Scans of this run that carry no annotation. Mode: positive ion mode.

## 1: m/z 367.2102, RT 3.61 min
<pre>
103.1262(8)
120.0435(8)
126.0873(7)
139.1108(8)
143.0954(12)
153.0862(7)
172.0751(10)
175.0253(7)
191.1085(10)
211.1614(14)
231.0694(7)
255.0663(10)
255.2103(8)
263.2249(10)
285.0817(7)
305.0528(7)
306.2430(7)
320.1799(8)
330.2188(10)
332.6948(8)
334.7151(10)
337.1326(8)
341.7000(9)
347.0877(7)
349.2066(19)
365.1920(8)
365.2503(8)
367.2053(100)
</pre>

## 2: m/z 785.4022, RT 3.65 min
<pre>
84.0807(14)
107.0515(15)
132.0853(100)
137.0561(19)
213.1222(39)
219.1425(14)
226.1160(17)
240.1412(24)
260.1426(15)
285.2054(16)
341.1573(17)
354.3263(16)
377.2352(16)
387.2067(60)
388.2114(49)
524.2335(16)
527.2781(15)
573.2837(99)
589.2695(17)
626.1636(15)
630.2938(16)
642.2479(22)
690.5687(15)
722.2747(15)
742.3352(16)
782.4050(18)
783.4974(16)
785.4034(82)
</pre>

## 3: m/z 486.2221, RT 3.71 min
<pre>
117.0911(11)
135.0788(20)
138.0932(27)
156.0766(31)
168.0631(23)
174.0543(11)
177.1239(11)
180.1039(13)
182.0844(24)
201.1236(11)
210.0310(13)
243.1089(10)
285.1246(13)
289.1204(21)
310.0668(11)
317.1404(17)
345.1435(73)
346.1295(14)
349.1424(100)
350.1361(20)
359.1113(11)
411.2959(13)
420.3250(12)
467.1590(12)
467.3302(11)
484.3061(55)
484.6912(10)
486.2232(57)
</pre>

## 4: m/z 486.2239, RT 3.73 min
<pre>
121.1017(12)
131.0907(10)
133.0988(15)
135.1145(12)
138.0905(31)
156.0755(40)
182.0788(22)
184.0882(12)
185.1306(13)
229.1050(11)
244.1306(11)
262.1818(9)
286.0964(9)
289.1125(10)
294.1769(11)
345.1399(33)
346.1473(12)
349.1422(100)
356.1067(9)
370.4081(11)
467.1926(11)
467.2924(10)
471.2163(10)
483.2130(17)
483.3018(18)
484.1792(11)
484.2529(12)
484.3031(77)
</pre>

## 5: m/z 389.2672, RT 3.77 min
<pre>
81.0691(15)
104.0716(15)
131.0862(13)
145.1013(18)
149.1325(14)
151.1129(12)
155.1065(11)
169.1043(14)
171.1203(14)
178.0788(13)
202.1224(12)
211.1471(15)
215.1322(11)
221.0568(12)
252.1822(14)
253.0846(33)
285.1157(28)
293.1919(11)
325.1006(12)
327.1209(29)
335.2217(15)
353.2441(25)
369.2305(12)
371.2519(20)
372.2665(26)
387.1852(18)
387.2201(18)
389.2639(100)
</pre>

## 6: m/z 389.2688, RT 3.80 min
<pre>
88.0802(16)
114.0214(16)
130.0655(30)
132.0856(16)
135.0865(15)
161.0564(16)
165.0669(16)
175.1067(24)
187.1260(16)
237.0708(13)
253.1989(14)
255.1321(15)
265.0841(16)
269.0733(18)
270.1913(13)
285.1102(35)
297.1250(15)
299.1934(16)
303.1432(14)
311.2244(15)
325.1095(30)
327.1234(43)
353.2501(61)
354.2487(19)
371.2617(39)
387.2066(37)
387.2421(21)
389.2703(100)
</pre>

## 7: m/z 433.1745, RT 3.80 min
<pre>
120.0811(14)
143.1092(6)
145.0205(7)
168.0712(8)
171.1246(7)
183.0660(7)
203.0754(7)
230.1500(6)
231.1693(6)
235.1462(7)
260.1052(6)
267.1699(6)
269.0884(6)
273.1224(6)
293.0712(6)
296.9899(6)
303.1726(6)
308.0992(6)
314.1471(8)
346.2047(6)
370.2006(8)
395.2793(7)
399.1293(6)
415.2663(10)
423.2937(6)
428.1783(6)
431.2466(10)
433.1753(100)
</pre>

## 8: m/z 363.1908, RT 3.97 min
<pre>
150.0528(26)
164.0707(9)
166.0839(8)
192.0643(12)
238.1064(100)
239.1085(11)
273.1525(4)
291.1735(4)
301.1451(5)
319.1601(6)
347.1482(4)
</pre>

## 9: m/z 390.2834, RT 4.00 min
<pre>
104.0701(44)
123.0766(13)
124.1248(14)
126.1047(11)
127.0797(10)
149.0234(13)
160.0911(11)
167.0675(11)
185.1382(11)
197.1329(14)
204.1600(18)
211.1147(11)
211.1347(13)
215.1439(13)
219.1767(17)
237.1022(10)
253.0877(11)
271.1763(11)
276.1855(19)
277.1950(13)
295.1944(13)
298.1481(10)
329.2517(13)
353.2445(21)
371.2598(28)
388.2258(16)
388.2712(12)
390.2861(100)
</pre>

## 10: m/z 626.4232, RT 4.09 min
<pre>
115.0880(4)
141.1039(3)
170.1310(3)
185.1299(5)
199.1830(5)
215.1445(3)
216.1373(9)
217.0676(3)
227.1767(13)
228.1774(6)
253.1899(3)
271.2154(3)
298.2111(10)
300.1641(3)
355.2311(3)
383.3014(3)
399.2405(3)
400.2534(3)
424.3030(3)
467.2285(3)
495.3346(6)
513.3386(7)
608.4121(6)
609.4112(6)
623.0355(5)
624.0263(3)
624.3275(3)
626.4219(100)
</pre>

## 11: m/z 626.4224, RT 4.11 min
<pre>
115.0877(4)
153.1148(6)
157.1364(7)
185.1278(9)
199.1834(5)
215.1390(4)
216.1360(9)
227.1772(4)
228.1734(5)
232.8369(5)
251.1255(4)
286.1721(5)
298.2158(5)
301.1538(5)
311.2155(4)
351.2227(5)
365.1131(6)
400.2577(5)
412.2983(5)
429.0775(4)
445.3267(5)
513.3348(12)
608.4101(5)
609.3862(5)
610.3969(4)
623.0380(10)
623.2173(5)
626.4226(100)
</pre>

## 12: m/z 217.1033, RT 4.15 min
<pre>
126.0832(9)
129.0536(6)
137.0971(9)
150.9455(6)
172.9514(10)
173.9852(8)
174.1214(7)
189.0309(10)
194.0820(12)
194.9307(12)
195.0953(10)
199.1322(4)
201.1081(9)
209.9826(7)
215.1326(8)
217.1056(100)
</pre>

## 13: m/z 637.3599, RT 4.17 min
<pre>
150.0408(11)
186.1679(8)
247.0555(9)
299.1382(14)
311.1016(10)
320.1265(11)
339.1198(8)
343.1719(18)
353.2471(18)
376.0846(9)
389.9411(9)
394.2157(27)
406.2184(8)
414.2649(11)
446.6760(10)
466.2356(100)
467.2404(40)
468.2366(22)
469.2402(11)
497.3119(11)
500.1769(9)
516.2704(12)
560.1998(9)
591.2227(11)
591.3148(64)
592.3348(10)
635.3397(11)
637.3589(84)
</pre>

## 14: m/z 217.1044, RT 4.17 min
<pre>
119.0840(8)
155.1057(7)
157.1002(8)
174.9658(7)
192.9733(15)
199.0649(7)
217.1025(100)
</pre>

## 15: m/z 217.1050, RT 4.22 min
<pre>
82.0691(9)
95.0853(11)
154.9299(6)
155.1105(5)
162.0927(8)
173.1158(7)
173.9857(9)
181.0977(6)
188.1509(10)
199.1498(8)
217.1032(100)
</pre>

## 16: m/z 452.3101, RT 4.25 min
<pre>
110.0714(4)
119.0519(2)
121.1015(2)
140.0531(2)
144.1012(14)
145.1051(5)
156.0761(7)
175.1449(3)
187.1472(3)
189.1619(2)
225.0372(2)
264.2043(2)
270.1924(2)
321.1308(2)
326.8185(2)
359.2541(3)
373.2366(2)
396.2904(2)
406.3100(7)
407.3077(4)
408.3135(2)
416.3389(3)
428.2212(2)
432.3466(2)
432.6644(2)
450.2434(2)
450.2985(3)
452.3109(100)
</pre>

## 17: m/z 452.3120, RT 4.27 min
<pre>
98.0608(3)
110.0731(5)
133.0637(4)
144.1024(18)
156.0730(7)
167.1004(4)
173.1312(5)
176.1465(3)
201.1645(3)
251.1791(4)
271.2049(6)
273.2158(4)
275.2016(4)
283.2492(4)
288.1990(4)
378.1918(4)
404.2449(3)
406.3022(4)
407.3022(5)
414.2787(3)
415.3042(5)
416.3164(3)
429.2528(3)
449.2980(5)
450.1389(4)
450.1868(4)
450.2985(8)
452.3092(100)
</pre>

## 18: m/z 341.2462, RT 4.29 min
<pre>
91.0532(9)
93.0691(6)
105.0702(6)
107.0866(6)
130.0622(6)
133.1027(11)
135.0782(9)
147.1135(8)
159.1155(15)
160.0860(7)
163.1180(7)
165.0667(6)
199.1464(11)
206.0552(8)
210.1420(6)
213.1655(11)
226.1683(6)
245.1544(8)
249.0729(6)
249.1510(6)
253.0611(6)
259.1679(7)
278.1498(7)
281.6964(11)
287.1983(9)
299.2080(6)
325.1957(6)
341.2468(100)
</pre>

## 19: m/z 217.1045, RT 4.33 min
<pre>
130.0646(7)
131.9738(11)
135.0801(11)
143.0849(9)
150.9705(11)
151.9311(9)
157.0903(8)
158.0809(11)
170.1947(7)
173.1242(14)
180.0522(10)
182.0242(10)
185.9861(24)
190.1177(18)
191.0978(7)
206.0562(7)
217.1035(100)
</pre>

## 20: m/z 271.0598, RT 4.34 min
<pre>
84.0799(5)
119.0601(5)
124.9900(4)
128.1050(4)
150.0661(7)
151.0545(4)
159.0437(5)
161.1335(5)
165.0942(7)
175.1451(4)
180.1218(4)
188.1026(6)
189.0016(5)
196.0561(7)
197.0929(7)
200.0551(6)
213.1142(6)
213.1601(5)
214.0633(6)
216.0698(6)
221.1265(7)
227.0976(5)
234.1120(7)
238.0565(6)
254.2023(5)
255.2094(11)
260.1432(6)
271.0572(100)
</pre>

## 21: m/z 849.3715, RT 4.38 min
<pre>
147.0460(30)
177.0546(61)
178.0572(12)
249.1261(10)
291.0621(25)
323.0890(100)
324.0926(19)
339.9399(12)
363.2454(8)
381.1753(9)
394.1631(14)
411.1959(28)
425.2650(9)
439.1831(54)
440.1907(14)
585.2287(10)
587.2416(12)
615.2308(11)
660.6964(9)
675.9773(8)
686.0630(10)
693.9781(8)
705.3373(8)
807.9988(63)
809.0054(13)
830.3579(8)
847.4507(9)
849.3719(80)
</pre>

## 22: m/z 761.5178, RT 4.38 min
<pre>
159.1174(24)
173.1381(18)
177.0606(13)
181.0924(12)
189.0805(17)
243.2080(14)
245.1997(15)
253.1934(36)
261.1230(13)
283.0713(12)
283.1780(12)
285.1803(19)
299.2373(34)
300.2422(16)
309.2244(16)
326.0963(13)
327.2329(83)
328.2321(38)
345.2427(100)
346.2523(33)
363.2528(33)
411.2383(13)
427.1962(14)
505.3083(16)
630.2119(21)
695.9663(16)
745.4039(13)
759.4818(13)
</pre>

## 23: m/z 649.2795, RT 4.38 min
<pre>
110.0741(10)
120.0816(14)
168.0693(11)
177.0530(38)
190.0855(11)
201.0504(42)
213.0528(30)
222.0892(11)
247.0760(18)
271.0624(21)
275.0704(15)
278.0828(12)
293.0787(15)
305.1691(14)
321.0678(11)
329.1520(11)
335.0916(50)
337.1068(10)
367.1152(100)
369.1347(17)
372.1344(14)
385.1260(15)
475.1907(12)
620.2694(13)
628.3644(16)
631.2813(18)
646.2439(15)
649.2823(97)
</pre>

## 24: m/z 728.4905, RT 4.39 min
<pre>
100.1132(8)
182.1244(6)
213.1958(42)
215.1342(9)
227.1719(6)
231.0352(5)
237.0779(6)
241.1909(24)
242.2049(5)
268.1653(5)
312.2255(21)
324.2298(6)
339.2003(15)
353.2130(8)
357.2141(12)
367.2304(5)
395.2706(7)
423.9255(5)
466.3098(30)
467.3199(5)
484.3184(10)
579.3848(35)
580.3874(15)
597.3945(5)
597.4186(6)
598.3943(6)
725.3126(5)
728.4924(100)
</pre>

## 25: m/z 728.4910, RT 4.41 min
<pre>
197.1283(8)
199.1457(18)
213.1980(20)
214.1953(12)
226.1077(7)
233.1455(9)
241.1922(39)
268.1655(7)
308.8582(7)
312.2291(24)
313.2277(11)
339.2028(20)
377.2674(9)
438.3074(8)
441.1813(8)
459.1873(8)
466.3012(40)
468.1730(8)
468.2261(8)
484.3234(13)
551.2033(8)
579.3807(24)
580.3927(14)
597.3918(17)
712.3245(8)
725.8623(10)
726.3991(8)
728.4962(100)
</pre>

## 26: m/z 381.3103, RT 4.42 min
<pre>
137.0970(18)
145.1007(31)
159.0811(18)
183.1159(43)
217.1213(24)
219.1024(19)
225.1715(16)
243.1375(42)
251.1783(90)
252.1771(29)
269.1466(18)
269.1900(30)
279.2405(15)
286.9639(18)
289.1929(20)
307.3198(18)
325.2166(86)
333.1978(27)
339.2852(19)
346.2832(25)
352.0749(16)
363.2957(29)
364.3031(23)
365.2204(18)
370.6730(17)
379.0982(17)
379.2428(17)
381.3070(100)
</pre>

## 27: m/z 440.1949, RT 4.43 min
<pre>
117.0323(11)
131.0862(7)
142.0262(5)
145.0272(26)
161.1359(12)
177.0544(100)
179.1164(5)
206.0679(7)
220.0528(9)
265.1573(7)
287.2023(12)
301.2274(5)
323.0885(24)
326.2096(5)
337.1116(5)
367.2310(6)
369.2369(6)
394.1682(9)
402.2469(7)
403.2463(5)
405.2610(7)
421.2629(8)
421.3023(11)
422.1562(6)
425.2850(5)
438.0266(6)
438.2871(12)
438.3191(6)
</pre>

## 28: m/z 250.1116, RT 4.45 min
<pre>
134.0454(9)
136.0506(4)
159.1090(5)
165.0225(10)
182.0490(95)
183.0505(12)
190.0994(6)
194.0468(5)
200.0978(5)
203.1513(4)
205.1088(4)
218.1031(4)
231.0893(4)
250.1119(100)
</pre>

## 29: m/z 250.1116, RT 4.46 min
<pre>
134.0485(6)
135.0494(5)
165.0220(6)
167.0209(6)
182.0475(100)
183.0554(7)
194.0513(7)
250.1114(93)
</pre>

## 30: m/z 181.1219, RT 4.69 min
<pre>
87.0438(10)
97.9667(7)
119.0834(10)
121.0999(16)
122.0676(13)
122.1039(10)
135.1185(13)
140.0062(13)
140.9658(10)
143.0688(8)
162.9688(7)
181.1233(100)
</pre>

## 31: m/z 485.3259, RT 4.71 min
<pre>
109.0962(14)
119.0851(28)
133.1000(23)
139.0754(16)
147.1181(17)
159.1154(15)
161.1299(12)
185.1374(20)
187.0620(13)
189.1222(13)
189.1681(40)
191.1441(15)
215.1765(24)
221.1868(20)
251.1217(13)
265.1375(17)
291.1583(14)
411.2948(16)
430.1928(13)
455.3122(25)
456.3205(23)
465.2766(13)
466.2914(14)
467.2737(14)
467.3186(31)
483.2993(28)
483.3391(21)
485.3285(100)
</pre>

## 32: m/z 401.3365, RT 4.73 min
<pre>
79.0516(7)
89.1010(8)
107.0272(8)
127.1119(8)
145.0542(11)
153.0167(8)
159.1130(9)
167.0640(8)
173.0609(9)
209.1417(7)
215.1767(8)
235.0688(12)
257.1960(11)
320.6928(8)
345.0473(8)
348.2920(12)
349.2940(17)
356.6818(8)
363.1413(10)
365.3129(11)
366.2946(25)
368.6963(8)
383.3312(16)
394.7158(8)
399.1022(13)
399.2089(8)
399.2501(11)
401.3369(100)
</pre>

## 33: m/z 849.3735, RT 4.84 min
<pre>
147.0441(44)
148.0498(11)
177.0539(68)
178.0558(17)
201.0532(17)
235.1511(19)
261.1204(26)
265.1509(9)
291.0613(8)
291.1364(21)
293.0831(10)
307.0945(12)
308.0653(9)
323.0898(8)
325.1069(44)
344.2265(8)
351.0815(46)
352.0869(19)
371.2514(10)
438.2788(8)
439.1871(29)
451.9534(8)
703.3182(10)
703.3914(8)
704.3367(9)
807.9938(92)
808.9896(11)
849.3643(100)
</pre>

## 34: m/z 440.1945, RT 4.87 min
<pre>
145.0285(43)
149.0599(10)
149.0989(7)
159.1124(4)
161.1318(5)
177.0546(100)
178.0607(12)
187.1510(4)
237.0909(5)
265.0887(9)
265.1502(4)
278.0631(4)
280.0760(5)
291.1304(10)
307.0949(12)
308.0705(7)
323.0930(4)
325.1021(16)
351.0859(15)
389.2659(4)
438.2843(4)
</pre>

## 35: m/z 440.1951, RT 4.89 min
<pre>
83.0854(6)
106.0703(5)
111.1206(6)
145.0279(17)
159.1151(5)
173.1301(5)
177.0543(100)
195.1183(6)
217.1598(5)
237.0919(4)
254.1902(4)
291.1355(10)
293.0770(6)
325.1111(20)
349.1363(5)
351.0841(7)
387.2637(5)
420.2816(4)
423.2784(6)
424.2618(4)
430.6867(4)
437.3068(5)
438.2794(5)
</pre>

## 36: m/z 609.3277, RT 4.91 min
<pre>
108.0827(9)
126.0893(13)
142.9356(12)
148.0755(59)
149.0810(8)
150.0910(23)
164.0681(8)
166.0847(100)
167.0888(12)
168.0999(49)
169.1034(7)
192.0716(7)
217.0632(18)
233.1656(14)
273.1597(12)
275.1771(25)
291.1679(52)
292.1700(9)
293.1854(68)
294.1830(9)
299.1363(8)
331.1794(7)
341.1475(7)
464.2191(10)
594.2994(8)
606.3523(7)
607.3118(16)
609.3312(70)
</pre>

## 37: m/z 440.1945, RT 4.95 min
<pre>
119.0835(6)
121.0998(4)
142.0257(5)
145.0276(17)
146.0349(6)
149.0567(5)
159.1129(8)
163.0417(4)
177.0531(100)
194.1673(4)
203.1859(6)
232.0714(6)
239.1282(6)
271.2071(4)
283.2506(4)
298.0890(4)
308.0630(13)
310.1117(5)
314.1433(4)
323.1008(5)
327.2384(8)
340.0880(4)
340.2310(5)
351.0879(14)
352.0878(9)
363.2539(4)
421.2667(5)
438.2890(6)
</pre>

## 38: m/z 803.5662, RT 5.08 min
<pre>
171.1163(4)
259.1683(6)
281.2328(4)
341.2469(100)
342.2493(26)
355.2596(11)
359.2567(60)
360.2617(11)
373.2740(11)
377.2656(13)
412.3030(4)
803.5643(13)
</pre>

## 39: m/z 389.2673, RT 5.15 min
<pre>
119.0837(12)
159.1167(31)
169.1001(28)
171.1181(13)
173.1278(18)
175.1120(19)
209.1314(11)
215.1427(13)
222.7760(12)
229.1587(21)
242.2209(14)
243.1765(27)
245.1479(13)
253.1962(12)
265.1577(15)
307.2418(28)
335.2367(28)
337.2487(13)
343.2659(12)
353.2448(100)
354.2529(14)
355.2621(41)
356.2496(12)
363.1362(12)
371.2573(69)
372.2581(25)
373.2723(31)
389.2639(66)
</pre>

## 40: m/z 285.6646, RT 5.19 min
<pre>
159.1194(14)
184.1253(10)
186.1191(9)
189.0877(11)
203.0611(13)
206.1020(13)
209.0885(9)
211.1218(9)
214.1121(15)
215.1206(22)
217.9801(10)
223.1159(32)
224.1242(100)
224.2690(10)
232.1190(31)
233.1296(68)
234.1333(11)
241.1281(38)
242.1287(11)
250.1289(16)
251.1411(12)
251.1985(9)
254.1402(28)
263.1508(39)
265.1384(9)
269.2122(27)
272.1567(40)
274.1545(9)
</pre>

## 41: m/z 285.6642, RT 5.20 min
<pre>
118.0796(10)
159.1191(19)
177.0878(14)
185.0827(12)
189.1036(10)
196.0929(13)
197.1085(10)
206.1177(22)
214.1113(22)
215.1171(66)
223.1171(13)
224.1237(91)
232.1225(10)
233.1292(77)
234.1304(14)
236.1308(14)
241.1238(20)
242.1315(15)
250.1325(14)
251.1377(12)
254.1431(32)
260.1456(36)
262.1433(23)
263.1499(77)
269.2109(16)
272.1541(100)
274.1581(40)
283.1617(13)
</pre>

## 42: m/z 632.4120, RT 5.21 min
<pre>
159.1165(7)
184.1370(5)
353.2422(6)
355.2651(13)
374.2755(7)
410.2575(5)
411.2210(8)
419.2600(7)
427.2142(7)
429.2359(11)
430.2383(5)
437.7750(6)
446.2176(5)
447.2415(36)
448.2438(13)
460.1870(6)
465.2512(11)
466.2536(5)
481.2527(10)
492.2032(7)
495.2370(6)
605.8992(6)
613.3961(9)
622.4002(6)
622.9146(5)
629.3484(5)
630.3876(8)
632.4160(100)
</pre>

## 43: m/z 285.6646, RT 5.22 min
<pre>
111.9836(9)
143.0567(11)
147.1171(11)
187.1452(11)
196.0908(16)
197.1076(13)
206.1132(11)
213.1617(9)
214.1138(12)
215.1177(42)
220.1212(15)
223.1185(33)
224.1247(100)
232.1246(13)
233.1310(82)
241.1234(14)
242.1359(21)
244.8413(11)
251.1359(12)
254.1419(27)
260.1393(26)
262.1382(15)
262.8558(10)
263.1491(33)
263.2878(9)
269.2078(17)
272.1551(96)
274.1468(14)
</pre>

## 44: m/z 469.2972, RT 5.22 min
<pre>
147.1148(17)
159.1182(33)
165.1285(11)
173.1337(18)
199.1497(16)
203.1747(13)
207.1379(12)
218.1617(11)
287.1943(11)
337.2500(28)
351.2292(11)
355.2635(69)
356.2611(19)
373.2747(23)
374.2812(21)
419.2650(23)
428.2675(12)
429.2312(36)
431.2737(22)
437.2735(35)
437.7699(21)
438.2783(23)
446.2324(16)
446.2807(100)
446.7778(52)
447.2458(90)
448.2441(31)
465.2547(19)
</pre>

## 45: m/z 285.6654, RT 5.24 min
<pre>
107.0517(15)
142.0693(13)
161.1242(12)
171.0352(14)
176.0769(13)
180.1031(12)
187.1062(13)
201.1673(17)
206.1126(12)
209.1356(12)
216.1206(20)
224.1244(100)
225.1175(12)
232.1196(42)
233.1332(28)
242.1375(27)
250.1275(11)
253.1942(13)
254.1382(26)
260.1270(20)
260.1454(24)
261.9112(15)
263.1443(25)
269.1012(17)
270.9840(13)
272.1582(58)
273.1478(11)
274.1538(20)
</pre>

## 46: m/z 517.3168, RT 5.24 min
<pre>
131.0712(13)
142.9338(23)
143.0830(13)
146.0977(21)
171.1184(21)
173.1301(34)
185.1299(17)
190.0931(13)
191.1401(17)
205.1558(19)
217.1591(14)
235.1589(15)
236.1755(12)
245.1534(16)
256.1429(13)
259.1767(71)
260.1788(22)
287.1759(18)
400.2620(27)
407.2944(16)
455.2770(13)
456.3428(15)
465.2708(12)
484.3137(13)
495.2754(13)
499.3055(100)
500.3077(38)
515.3251(45)
</pre>

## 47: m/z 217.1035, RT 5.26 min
<pre>
130.0883(5)
159.0416(14)
174.9517(10)
176.9998(9)
181.0147(9)
186.1371(12)
193.0611(17)
217.1025(100)
</pre>

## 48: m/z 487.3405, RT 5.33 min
<pre>
147.1154(12)
155.0791(16)
161.1344(14)
177.0492(11)
189.1625(11)
190.1684(14)
205.1556(10)
209.1322(12)
213.1629(13)
219.1720(11)
229.1600(12)
233.1485(12)
234.1543(13)
281.2037(10)
407.2969(10)
413.3046(10)
423.2857(12)
435.2883(13)
453.3010(28)
454.7893(11)
469.3366(16)
471.3020(28)
473.3636(10)
484.8748(10)
485.2361(11)
485.3026(25)
485.3358(24)
487.3441(100)
</pre>

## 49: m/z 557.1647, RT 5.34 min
<pre>
109.0261(6)
117.0320(6)
145.0278(14)
169.0496(24)
170.0532(7)
177.0541(100)
178.0602(7)
303.0818(7)
345.0954(36)
346.1051(10)
475.3423(7)
554.2852(5)
555.3040(9)
557.1633(44)
</pre>

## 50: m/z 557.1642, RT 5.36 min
<pre>
117.0347(8)
145.0271(14)
169.0497(23)
177.0539(100)
178.0558(9)
218.1251(4)
345.0936(31)
475.3477(5)
476.3366(6)
476.3812(4)
539.3262(4)
555.2930(9)
557.1622(32)
</pre>

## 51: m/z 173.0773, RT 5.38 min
<pre>
117.0658(8)
122.0131(9)
149.9350(11)
150.0101(14)
150.9407(9)
151.9399(5)
154.9634(15)
157.0886(7)
173.0795(100)
</pre>

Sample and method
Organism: Mus musculus
Mass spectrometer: Bruker impact HD (Q-TOF)
Preparation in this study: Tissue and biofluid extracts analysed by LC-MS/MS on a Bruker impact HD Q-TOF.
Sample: time: embryonic day 17.5
Project: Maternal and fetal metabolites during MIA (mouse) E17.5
